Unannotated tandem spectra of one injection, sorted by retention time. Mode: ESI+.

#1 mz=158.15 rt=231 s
102.0917, 26%
106.9921, 38%
111.9681, 1%
116.9667, 1%
125.0025, 41%
136.8564, 1%
139.9817, 3%
158.1537, 100%

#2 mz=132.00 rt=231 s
104.0089, 4%
113.9639, 23%
115.9641, 2%
122.0193, 100%
132.0035, 3%

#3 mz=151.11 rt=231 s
100.0247, 5%
105.0704, 16%
107.0858, 100%
109.0653, 25%
109.1015, 31%
110.0088, 6%
113.9638, 6%
116.9653, 4%
117.9667, 7%
122.9546, 4%
123.0435, 5%
123.0807, 8%
123.1171, 8%
128.0192, 40%
133.1012, 31%
136.1676, 4%
140.9825, 7%
151.1115, 54%

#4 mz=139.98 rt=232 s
116.9662, 100%
139.9820, 80%

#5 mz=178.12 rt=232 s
111.1049, 1%
119.0492, 35%
150.0264, 2%
154.9413, 8%
154.9689, 9%
172.9520, 13%
178.1224, 100%

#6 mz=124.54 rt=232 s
107.0605, 76%
107.0855, 100%
118.9630, 99%

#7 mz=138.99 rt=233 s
113.9638, 5%
115.9702, 100%
116.9722, 4%
121.0285, 30%
121.0386, 4%
121.1013, 10%

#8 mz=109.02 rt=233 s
103.9120, 100%

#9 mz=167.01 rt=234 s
102.9706, 100%
105.0336, 4%
107.0857, 4%
109.0652, 3%
115.9704, 5%
120.9808, 19%
121.1014, 12%
125.9862, 65%
138.9860, 5%
139.0748, 3%
143.9648, 3%
143.9751, 20%
143.9965, 44%
149.0235, 29%
149.0592, 4%
149.0957, 4%
149.1324, 4%

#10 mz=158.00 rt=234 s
102.0915, 20%
106.9921, 75%
125.0025, 100%
139.9818, 2%
158.0027, 2%

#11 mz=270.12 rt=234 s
134.0964, 1%
158.0964, 1%
176.1431, 50%
184.0520, 10%
194.0730, 6%
212.0833, 61%
252.1144, 100%

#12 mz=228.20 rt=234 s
109.1011, 86%
119.0858, 12%
121.1007, 11%
133.1009, 18%
137.0954, 11%
147.1167, 19%
151.1478, 14%
175.1476, 100%
181.9490, 10%
193.1585, 19%
222.7855, 9%

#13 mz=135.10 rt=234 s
105.0697, 7%
107.0495, 30%
107.0857, 100%
109.0649, 6%

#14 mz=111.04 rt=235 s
103.1131, 86%
106.0153, 100%

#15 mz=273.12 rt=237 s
176.1429, 8%
177.1464, 46%
186.0491, 3%
187.0525, 9%
187.8212, 2%
197.0734, 2%
214.0805, 11%
215.0834, 46%
255.1149, 100%
258.7213, 2%

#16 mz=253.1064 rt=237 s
175.0751, 31%
189.0906, 22%
193.0859, 24%
197.1173, 11%
199.0751, 48%
207.0652, 54%
207.1000, 41%
217.0855, 100%
235.0962, 60%

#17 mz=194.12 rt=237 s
107.0492, 3%
118.9543, 1%
118.9636, 1%
134.1694, 1%
135.0439, 44%
136.1116, 6%
141.9701, 16%
142.9779, 8%
156.9577, 1%
170.9729, 28%
194.1173, 100%

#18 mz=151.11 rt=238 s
100.0247, 6%
105.0702, 19%
107.0858, 100%
109.0651, 18%
109.1015, 28%
110.0092, 5%
113.9641, 4%
116.9662, 4%
117.9662, 15%
123.0442, 5%
123.0804, 7%
123.1170, 13%
128.0191, 35%
133.1013, 25%
140.9824, 6%
146.9380, 3%
151.1114, 59%

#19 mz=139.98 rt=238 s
111.9687, 2%
116.9663, 100%
139.9820, 69%

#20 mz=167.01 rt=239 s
100.0241, 4%
100.1115, 4%
102.9706, 100%
105.0337, 8%
107.0858, 16%
109.0649, 4%
109.1016, 4%
120.9808, 17%
121.0288, 5%
121.1012, 16%
125.9642, 5%
125.9862, 62%
131.0182, 4%
138.9855, 9%
139.0390, 4%
143.9649, 6%
143.9746, 26%
143.9969, 45%
149.0233, 50%
149.1323, 5%
162.0082, 5%

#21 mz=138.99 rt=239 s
111.0803, 3%
113.9638, 12%
115.9702, 100%
116.9727, 3%
121.0285, 35%
121.1013, 12%

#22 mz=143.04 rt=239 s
101.0711, 12%
101.9504, 3%
102.0133, 10%
107.0855, 4%
114.9655, 4%
117.9669, 2%
119.9603, 2%
120.0237, 100%
125.0594, 3%
125.0959, 9%

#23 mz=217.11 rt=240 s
101.0600, 20%
111.0442, 69%
129.0544, 8%
129.0702, 19%
130.0324, 5%
155.0699, 100%
173.0806, 99%
193.9472, 41%
199.0957, 8%
206.9361, 6%

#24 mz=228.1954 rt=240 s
105.0702, 10%
107.0856, 10%
109.0652, 4%
109.1014, 100%
111.0808, 6%
111.1164, 3%
119.0857, 25%
121.1013, 5%
123.0803, 6%
123.1169, 15%
125.0960, 3%
127.0750, 3%
133.1012, 34%
135.1163, 10%
137.0960, 11%
147.1166, 21%
149.1323, 13%
151.1478, 16%
175.1479, 98%
193.1583, 35%
211.1694, 12%
228.1980, 4%

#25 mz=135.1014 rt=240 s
105.0700, 8%
107.0493, 34%
107.0857, 100%

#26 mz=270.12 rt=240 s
136.1118, 2%
176.1430, 43%
184.0520, 11%
194.0729, 5%
212.0833, 61%
236.8976, 1%
252.1144, 100%

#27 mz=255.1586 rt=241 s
107.0859, 1%
109.1014, 13%
123.1170, 2%
125.0961, 3%
135.0804, 3%
137.0959, 6%
139.0752, 11%
149.1322, 9%
151.1115, 1%
151.1478, 10%
167.1429, 7%
175.1476, 2%
191.1434, 4%
193.1585, 5%
195.1377, 100%
199.0964, 1%
255.1585, 2%

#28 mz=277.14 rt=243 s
199.8905, 6%
205.0256, 6%
235.1687, 11%
277.1405, 100%

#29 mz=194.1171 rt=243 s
107.0495, 2%
118.9547, 2%
135.0440, 41%
136.1123, 2%
141.9700, 14%
142.9782, 6%
147.9571, 2%
156.9576, 1%
170.9732, 26%
194.1174, 100%

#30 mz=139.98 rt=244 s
111.9686, 2%
116.9663, 100%
139.9820, 72%

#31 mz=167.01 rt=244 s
102.9705, 100%
103.0688, 3%
105.0337, 4%
107.0858, 16%
115.9701, 11%
120.9810, 15%
121.1011, 9%
125.0597, 3%
125.9862, 53%
138.9853, 3%
143.9661, 12%
143.9748, 16%
143.9966, 45%
149.0233, 33%
149.0594, 4%
149.0962, 4%
149.1315, 4%
162.0055, 3%

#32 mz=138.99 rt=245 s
113.9639, 10%
115.9702, 100%
116.9722, 6%
121.0285, 39%
121.0647, 3%
121.1014, 12%

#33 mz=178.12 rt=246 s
105.1011, 2%
119.0493, 35%
150.0263, 3%
150.0896, 2%
154.9415, 4%
154.9684, 4%
172.9518, 10%
178.1223, 100%

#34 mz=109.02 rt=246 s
104.3669, 100%

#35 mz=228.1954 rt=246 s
105.0700, 13%
107.0859, 8%
109.1014, 87%
111.0808, 10%
119.0856, 23%
121.1005, 9%
123.0800, 7%
123.1167, 9%
133.1010, 31%
137.0961, 10%
147.1162, 12%
149.1323, 11%
151.1480, 11%
175.1478, 100%
193.1586, 29%
198.1832, 6%
210.1843, 6%

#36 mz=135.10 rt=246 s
105.0703, 6%
107.0494, 23%
107.0857, 100%

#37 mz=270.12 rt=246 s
176.1432, 49%
184.0525, 12%
194.0723, 3%
212.0832, 62%
252.1145, 100%

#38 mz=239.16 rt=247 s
105.0336, 36%
192.9483, 100%
200.9184, 39%
215.9642, 40%
218.9292, 27%
239.1609, 86%

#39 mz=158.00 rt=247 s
102.0915, 12%
106.9921, 78%
111.9682, 2%
125.0025, 100%
158.0026, 3%

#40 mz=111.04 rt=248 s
111.0443, 52%
111.0552, 9%
111.0807, 100%
111.0921, 26%

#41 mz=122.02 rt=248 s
104.0087, 2%
116.9663, 100%
122.0193, 40%

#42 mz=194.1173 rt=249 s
107.0492, 5%
118.9547, 4%
135.0439, 36%
136.1121, 3%
139.8527, 1%
141.9702, 16%
142.9783, 7%
147.9568, 2%
156.9569, 2%
170.9729, 22%
194.1173, 100%

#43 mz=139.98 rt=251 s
111.9685, 2%
114.0889, 2%
116.9662, 100%
139.9820, 76%

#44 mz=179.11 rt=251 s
105.0701, 3%
119.0857, 2%
120.0528, 2%
133.0647, 6%
137.0586, 1%
151.0749, 22%
155.9751, 9%
161.0957, 2%
161.1324, 2%
179.1064, 100%

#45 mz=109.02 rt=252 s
104.3456, 100%

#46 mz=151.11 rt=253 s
100.0248, 5%
105.0702, 24%
107.0857, 100%
109.0650, 28%
109.1015, 25%
110.0089, 16%
113.9638, 6%
116.9665, 5%
117.9663, 5%
123.0439, 5%
123.0805, 9%
123.1169, 17%
128.0193, 51%
133.1014, 20%
140.9825, 7%
146.0289, 5%
151.1116, 51%

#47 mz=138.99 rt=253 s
111.0806, 3%
113.9638, 18%
115.9702, 100%
116.9721, 4%
121.0283, 35%
121.0648, 5%
121.1013, 16%
123.9227, 3%

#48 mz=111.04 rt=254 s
107.6872, 100%

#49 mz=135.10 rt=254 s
107.0494, 36%
107.0858, 100%

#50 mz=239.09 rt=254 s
105.0341, 6%
120.0187, 5%
163.0745, 5%
192.9479, 11%
215.9638, 7%
239.0885, 100%

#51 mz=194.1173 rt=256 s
107.0495, 4%
111.9688, 1%
118.9543, 2%
135.0439, 40%
136.1118, 7%
141.9703, 20%
142.9774, 8%
146.9771, 1%
147.9571, 1%
152.9621, 2%
156.9568, 2%
170.9729, 27%
194.1173, 100%

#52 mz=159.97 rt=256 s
113.9639, 100%
131.9740, 23%
141.9584, 12%
159.9689, 5%

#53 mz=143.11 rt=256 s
101.0714, 18%
101.9503, 6%
102.0132, 19%
107.0859, 4%
113.9635, 5%
114.9655, 12%
118.9673, 4%
120.0237, 100%
125.0958, 14%
143.1069, 22%

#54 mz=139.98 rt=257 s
111.9683, 2%
114.0891, 1%
116.9662, 100%
139.9819, 70%

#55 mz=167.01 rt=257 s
102.9705, 100%
105.0338, 6%
107.0857, 17%
109.0649, 5%
120.9809, 8%
121.0283, 4%
121.1013, 5%
125.9862, 55%
138.9865, 6%
139.0762, 5%
143.9653, 7%
143.9750, 19%
143.9963, 40%
149.0235, 33%
149.0596, 6%
149.1322, 5%

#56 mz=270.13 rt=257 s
176.1428, 43%
184.0521, 6%
212.0835, 43%
252.1142, 100%

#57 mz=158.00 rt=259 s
102.0913, 14%
106.9921, 84%
111.9687, 2%
121.0285, 2%
125.0025, 100%
158.0029, 2%

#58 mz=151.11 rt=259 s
100.0245, 5%
105.0701, 29%
107.0857, 100%
109.0653, 29%
109.1012, 23%
110.0089, 9%
113.9633, 5%
116.9663, 6%
117.9661, 7%
123.0802, 20%
123.1166, 11%
128.0190, 45%
133.1012, 18%
140.9821, 6%
146.0298, 6%
151.1117, 51%

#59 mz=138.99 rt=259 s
106.1384, 4%
111.0443, 5%
113.9637, 21%
115.9702, 100%
116.0020, 3%
116.9718, 21%
121.0285, 46%
121.0651, 5%
121.0782, 3%
121.1014, 18%

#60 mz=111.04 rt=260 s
102.9564, 100%

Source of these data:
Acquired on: qExactive
Run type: blank
Method: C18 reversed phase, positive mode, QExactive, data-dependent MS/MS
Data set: Fermentation Festival Samples GNPS
